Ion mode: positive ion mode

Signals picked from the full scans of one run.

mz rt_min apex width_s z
767.164 3.33 3.6e3 3 -
705.310 3.33 6.0e4 5 -
846.069 3.33 5.0e4 4 -
185.114 3.33 3.9e4 3 -
769.517 3.33 3.4e4 2 -
651.057 3.33 3.3e4 4 -
846.269 3.33 3.1e4 4 -
705.474 3.33 2.8e4 5 -
939.848 3.33 2.8e4 4 -
939.740 3.33 2.2e4 4 1
651.205 3.33 2.0e4 3 -
766.778 3.33 1.5e4 4 -
939.628 3.33 1.4e4 4 1
712.082 3.33 1.2e4 4 -
769.699 3.33 1.1e4 5 -
651.362 3.33 1.1e4 4 -
830.760 3.33 1.1e4 3 -
766.933 3.33 9.5e3 4 -
705.644 3.33 9.0e3 4 -
846.570 3.33 7.7e3 5 -
849.863 3.33 7.5e3 4 -
996.509 3.33 7.2e3 4 -
996.407 3.33 6.9e3 3 -
848.267 3.33 5.5e3 4 -
944.179 3.33 5.3e3 4 -
767.088 3.33 5.1e3 4 -
604.621 3.33 5.1e3 3 -
906.280 3.33 4.7e3 4 -
713.723 3.33 3.9e3 4 3
664.881 3.33 3.9e3 3 -
713.837 3.33 3.8e3 4 3
714.284 3.33 3.6e3 3 -
772.694 3.34 6.9e3 2 -
906.188 3.34 6.0e3 2 -
849.964 3.34 5.9e3 3 -
939.517 3.34 5.7e3 4 -
118.064 3.34 5.2e3 10 -
771.245 3.34 5.1e3 4 -
943.954 3.34 4.7e3 3 3
846.673 3.34 3.7e3 4 -
772.880 3.34 5.2e3 3 -
467.301 3.35 9.1e3 2 2
858.410 3.35 4.3e3 3 -
850.059 3.35 4.2e3 3 -
469.777 3.35 3.8e3 2 2
715.344 3.35 3.7e3 2 3
715.509 3.35 3.7e3 2 -
942.292 3.35 3.6e3 2 -
858.611 3.35 3.6e3 3 -
858.209 3.35 3.6e3 3 -
944.066 3.35 5.0e3 4 -
458.786 3.35 3.6e3 2 -
240.150 3.36 1.5e4 2 -
832.794 3.36 5.1e3 3 -
772.784 3.36 4.9e3 2 -
916.570 3.36 4.4e3 2 -
694.167 3.36 4.1e3 2 -
939.958 3.36 2.9e4 4 -
940.070 3.36 2.6e4 6 -
940.409 3.36 8.6e3 6 -
940.522 3.36 5.1e3 6 -
738.139 3.36 5.0e3 3 2
833.003 3.36 4.9e3 2 -
832.598 3.36 4.6e3 2 -
694.000 3.36 4.0e3 2 3
737.886 3.36 3.7e3 3 2
940.183 3.37 2.1e4 6 -
940.296 3.37 1.5e4 6 -
942.397 3.37 1.0e4 2 2
641.250 3.37 4.5e3 2 3
999.069 3.38 7.2e3 3 -
960.588 3.38 3.7e3 2 1
998.750 3.38 2.0e4 3 -
998.566 3.38 1.7e4 2 -
489.315 3.38 1.1e4 2 2
999.129 3.38 4.8e3 5 -
480.801 3.38 3.9e3 2 2
998.690 3.39 2.1e4 3 -
887.838 3.39 1.0e4 4 -
999.005 3.39 9.5e3 3 -
841.264 3.39 4.0e3 2 -
760.592 3.39 3.6e3 2 -
998.813 3.39 1.7e4 5 -
998.937 3.39 1.1e4 4 -
830.356 3.40 5.0e3 3 -
881.506 3.40 4.9e3 3 -
754.966 3.40 3.9e3 3 -
933.177 3.41 1.2e4 3 -
830.347 3.41 4.3e3 4 -
991.249 3.41 2.2e4 5 -
991.498 3.41 1.2e4 2 -
933.233 3.41 1.0e4 4 -
881.228 3.41 1.0e4 3 -
933.358 3.41 5.0e3 3 -
511.327 3.42 1.4e4 2 2
513.806 3.42 4.9e3 2 -
203.063 3.43 9.3e3 3 -
388.192 3.43 4.6e3 2 2
185.022 3.44 6.2e3 28 -
805.389 3.44 3.7e3 2 -
805.182 3.44 3.6e3 2 -
533.341 3.45 1.7e4 2 2
535.817 3.45 4.8e3 2 2
272.933 3.46 8.5e3 11 -
545.644 3.46 3.8e3 2 3
775.642 3.47 2.1e4 3 -
986.815 3.47 6.3e3 3 -
834.999 3.47 3.1e4 3 -
835.152 3.47 2.4e4 3 -
555.353 3.47 1.8e4 2 2
904.664 3.47 1.4e4 3 -
904.831 3.47 6.9e3 4 -
557.833 3.47 6.0e3 2 -
837.918 3.47 5.0e3 3 -
723.935 3.48 2.5e4 3 -
904.497 3.48 1.9e4 3 -
835.307 3.48 1.4e4 3 -
724.070 3.48 1.3e4 3 -
678.563 3.48 1.2e4 3 -
986.632 3.48 8.9e3 3 -
835.461 3.48 5.6e3 3 -
724.204 3.48 5.4e3 3 -
775.500 3.48 3.6e4 3 -
678.752 3.48 1.0e4 3 -
678.878 3.48 5.2e3 3 -
304.248 3.49 9.6e3 2 1
825.053 3.49 6.3e3 3 -
825.253 3.49 4.8e3 5 -
359.104 3.49 4.2e3 2 -
577.367 3.50 1.9e4 2 2
687.713 3.50 7.6e3 3 3
687.543 3.50 6.1e3 3 3
579.846 3.50 6.1e3 2 2
824.851 3.50 4.9e3 2 -
331.210 3.50 1.2e4 4 1
98.984 3.51 4.5e3 3 -
298.046 3.52 3.9e4 2 -
198.940 3.52 1.3e4 7 -
318.879 3.52 9.8e3 2 -
280.098 3.52 8.2e3 3 -
599.378 3.52 2.0e4 2 2
239.966 3.52 9.5e3 24 -
601.858 3.53 5.5e3 2 2
257.979 3.54 6.2e3 13 -
520.248 3.54 3.8e3 2 2
171.148 3.54 4.5e4 2 1
193.130 3.54 4.0e3 2 -
623.872 3.55 5.9e3 2 2
621.394 3.55 1.8e4 2 2
712.050 3.55 4.2e3 2 3
825.047 3.55 3.7e3 3 -
678.571 3.56 8.1e3 2 -
847.964 3.56 7.1e3 2 2
678.772 3.56 7.8e3 2 -
848.211 3.56 6.9e3 2 -
678.974 3.56 5.2e3 2 -
648.768 3.56 5.0e3 2 2
678.373 3.56 4.4e3 2 -
847.712 3.56 3.7e3 2 -
643.406 3.57 1.8e4 2 2
645.884 3.57 5.2e3 2 2
279.092 3.58 7.3e3 58 -
665.419 3.60 1.6e4 2 2
667.897 3.60 4.9e3 2 2
695.880 3.60 1.5e4 2 2
476.905 3.60 5.4e3 2 3
613.344 3.60 4.5e3 2 2
449.623 3.60 4.3e3 2 3
706.870 3.61 6.2e3 2 2
714.854 3.61 5.8e3 2 2
272.933 3.61 8.6e3 28 -
236.168 3.61 5.3e3 4 -
687.432 3.62 1.5e4 2 2
464.299 3.62 6.0e3 2 3
689.913 3.62 5.0e3 2 2
149.060 3.62 1.5e4 2 -
118.064 3.62 6.7e3 24 -
217.104 3.62 6.3e3 3 -
295.049 3.62 5.4e3 2 -
199.131 3.62 5.1e3 2 -
458.624 3.62 3.6e3 2 3
646.576 3.63 2.0e4 3 2
709.446 3.64 1.5e4 2 2
646.323 3.64 1.4e4 3 2
861.429 3.64 6.0e3 3 3
711.923 3.64 5.3e3 3 2
480.626 3.64 4.0e3 2 3
478.975 3.64 8.4e3 2 3
703.576 3.64 4.4e3 21 -
768.417 3.65 4.8e3 3 -
922.106 3.65 4.5e3 3 -
768.256 3.65 3.8e3 3 3
921.704 3.65 3.6e3 3 -
731.458 3.66 1.6e4 2 2
493.650 3.66 1.0e4 2 3
495.301 3.66 5.1e3 2 3
733.940 3.66 5.0e3 2 2
921.904 3.66 4.7e3 2 -
487.975 3.66 4.4e3 2 3
502.650 3.67 4.4e3 2 3
753.471 3.68 1.4e4 2 2
508.327 3.68 1.3e4 2 3
509.979 3.68 6.9e3 2 3
755.952 3.68 4.1e3 2 2
884.681 3.68 1.1e4 3 -
737.400 3.68 1.1e4 2 -
884.878 3.68 1.0e4 2 -
884.477 3.68 9.8e3 2 -
737.235 3.68 8.3e3 3 3
885.083 3.68 6.2e3 3 -
737.736 3.68 6.0e3 2 -
523.000 3.69 1.4e4 2 3
775.483 3.69 1.2e4 2 2
524.654 3.69 7.4e3 2 3
777.966 3.69 5.5e3 2 -
517.326 3.69 5.0e3 2 3
537.678 3.71 1.8e4 2 3
539.327 3.71 8.4e3 2 3
532.003 3.71 5.0e3 2 3
169.046 3.71 4.3e3 12 -
799.973 3.71 4.2e3 2 2
797.501 3.72 1.2e4 2 2
785.580 3.72 4.3e3 2 -
552.353 3.73 2.0e4 2 3
819.512 3.73 1.2e4 2 2
554.005 3.73 9.0e3 2 3
546.678 3.73 4.9e3 2 3
821.992 3.73 3.9e3 2 2
884.875 3.74 3.8e3 2 -
567.030 3.75 2.3e4 2 3
841.523 3.75 1.2e4 2 2
568.679 3.75 1.2e4 2 3
561.352 3.75 5.1e3 2 3
844.005 3.75 4.0e3 2 2
337.227 3.75 9.6e3 2 1
581.702 3.76 2.4e4 2 3
326.085 3.76 2.0e4 2 1
583.356 3.76 1.1e4 2 3
863.536 3.76 1.0e4 2 2
576.030 3.76 5.9e3 2 3
784.582 3.76 5.1e3 9 -
853.261 3.76 3.6e3 2 -
139.987 3.77 6.8e3 95 -
788.923 3.77 5.5e3 2 -
264.121 3.77 4.9e3 3 -
914.093 3.77 3.2e4 2 1
761.913 3.77 2.9e4 2 -
914.294 3.77 2.6e4 2 -
596.377 3.77 2.6e4 2 3
913.895 3.77 2.5e4 2 1
761.747 3.77 2.1e4 3 3
914.496 3.77 1.7e4 2 -
598.029 3.77 1.2e4 2 3
761.584 3.77 1.1e4 3 1
885.551 3.77 1.1e4 2 2
914.693 3.77 1.1e4 3 -
913.697 3.77 9.5e3 2 -
921.691 3.77 6.1e3 3 -
946.503 3.77 5.9e3 2 -
768.240 3.77 5.9e3 2 3
921.483 3.77 5.5e3 3 -
257.975 3.77 5.2e3 10 -
921.885 3.77 5.1e3 3 -
946.705 3.77 5.0e3 3 -
853.463 3.77 4.6e3 3 -
946.903 3.77 4.6e3 2 -
768.072 3.77 4.3e3 3 3
946.305 3.77 4.0e3 3 -
762.248 3.78 1.6e4 3 -
921.680 3.78 5.4e3 3 -
590.704 3.78 5.0e3 2 3
888.027 3.78 4.1e3 3 2
922.088 3.78 4.0e3 3 -
611.056 3.79 2.7e4 2 3
907.564 3.79 1.1e4 2 2
612.705 3.79 1.1e4 2 3
605.379 3.79 5.6e3 2 3
599.702 3.79 3.7e3 2 -
385.147 3.79 2.4e4 2 1
194.152 3.79 5.4e3 7 -
910.038 3.79 3.7e3 3 2
130.967 3.80 1.5e4 126 -
929.575 3.80 1.1e4 2 2
124.086 3.80 3.6e3 60 -
625.732 3.80 2.6e4 2 3
627.381 3.80 1.0e4 2 3
620.053 3.80 4.6e3 2 3
475.043 3.80 4.2e3 2 -
473.806 3.80 3.6e3 2 -
932.062 3.81 3.7e3 2 1
642.056 3.82 1.0e4 2 3
951.589 3.82 1.0e4 3 2
486.301 3.82 4.7e3 2 -
634.730 3.82 4.2e3 2 3
640.405 3.82 2.5e4 2 3
844.452 3.82 8.2e3 3 -
484.813 3.82 6.3e3 2 2
485.063 3.82 5.6e3 2 -
486.049 3.82 4.7e3 2 -
844.249 3.83 9.6e3 2 -
844.049 3.83 8.8e3 2 -
844.652 3.83 6.0e3 3 -
843.850 3.83 4.6e3 2 1
976.582 3.83 3.7e3 2 -
655.082 3.83 2.2e4 2 3
973.602 3.83 9.2e3 2 2
496.070 3.83 8.0e3 2 -
495.820 3.83 7.7e3 2 2
497.057 3.83 6.4e3 2 2
497.308 3.83 6.0e3 2 -
491.562 3.83 4.5e3 2 2
491.815 3.83 4.2e3 2 -
649.404 3.83 3.8e3 3 3
758.568 3.84 1.2e4 15 -
656.730 3.84 1.0e4 2 3
669.756 3.84 2.2e4 2 3
671.408 3.84 1.1e4 2 3
507.076 3.84 1.0e4 2 -
506.825 3.84 9.7e3 2 2
508.313 3.84 7.2e3 2 -
508.064 3.84 7.0e3 2 2
950.871 3.84 6.1e3 4 -
389.252 3.84 3.8e3 3 -
950.561 3.85 1.3e4 3 -
950.717 3.85 1.1e4 3 -
995.612 3.85 8.6e3 3 2
502.569 3.85 4.6e3 2 -
502.819 3.85 4.5e3 2 -
950.485 3.85 1.2e4 4 -
950.640 3.85 1.2e4 3 -
950.793 3.85 7.8e3 4 -
684.431 3.86 2.1e4 2 3
518.082 3.86 1.4e4 2 -
517.832 3.86 1.3e4 2 2
519.069 3.86 9.5e3 2 2
519.321 3.86 9.3e3 2 1
686.081 3.86 8.8e3 2 3
513.826 3.86 5.7e3 2 -
513.575 3.86 5.1e3 2 2
678.755 3.86 3.8e3 2 -
953.637 3.86 3.7e3 2 -
518.584 3.86 3.6e3 2 -
782.572 3.86 6.9e3 3 -
785.588 3.86 4.0e3 8 -
699.105 3.87 2.1e4 2 3
529.090 3.87 1.5e4 2 -
528.838 3.87 1.5e4 2 2
530.328 3.87 1.1e4 2 -
530.077 3.87 1.0e4 2 2
700.759 3.87 8.4e3 2 3
524.581 3.87 5.5e3 2 2
783.565 3.87 4.6e3 2 -
529.590 3.87 4.3e3 2 -
524.833 3.87 5.5e3 2 -
781.560 3.87 3.8e3 4 -
713.780 3.88 1.9e4 2 3
539.845 3.88 1.8e4 2 2
541.334 3.88 1.4e4 2 1
715.433 3.88 7.8e3 2 -
535.839 3.88 6.3e3 2 -
535.588 3.88 6.0e3 2 2
716.103 3.88 5.1e3 2 -
540.096 3.88 2.1e4 2 -
541.085 3.88 1.2e4 2 2
540.596 3.88 5.8e3 2 -
542.578 3.88 3.6e3 1 -
552.091 3.89 1.4e4 2 2
730.110 3.89 7.9e3 3 3
552.843 3.89 3.6e3 2 -
551.103 3.89 2.4e4 2 -
550.853 3.89 2.1e4 2 2
728.457 3.89 1.8e4 2 3
552.343 3.89 1.5e4 2 -
546.847 3.89 7.4e3 2 -
551.604 3.89 6.4e3 2 -
546.596 3.89 6.3e3 2 2
723.123 3.90 5.4e3 2 -
553.593 3.90 5.0e3 2 -
563.848 3.90 4.8e3 2 -
559.093 3.90 4.0e3 1 -
562.110 3.90 2.9e4 2 -
561.858 3.90 2.4e4 2 2
743.133 3.90 1.7e4 2 3
563.350 3.90 1.7e4 2 -
563.098 3.90 1.6e4 2 2
557.852 3.90 8.1e3 2 -
557.601 3.90 7.7e3 2 2
562.610 3.90 7.4e3 2 -
744.785 3.90 7.3e3 2 3
558.839 3.90 3.7e3 1 2
564.345 3.91 6.0e3 2 -
573.118 3.91 3.6e4 2 -
572.864 3.91 2.9e4 2 2
574.353 3.91 2.0e4 2 1
574.104 3.91 1.9e4 2 2
757.807 3.91 1.6e4 2 3
568.859 3.91 9.7e3 2 -
573.617 3.91 9.7e3 2 -
568.610 3.91 7.8e3 2 2
759.462 3.91 7.8e3 2 3
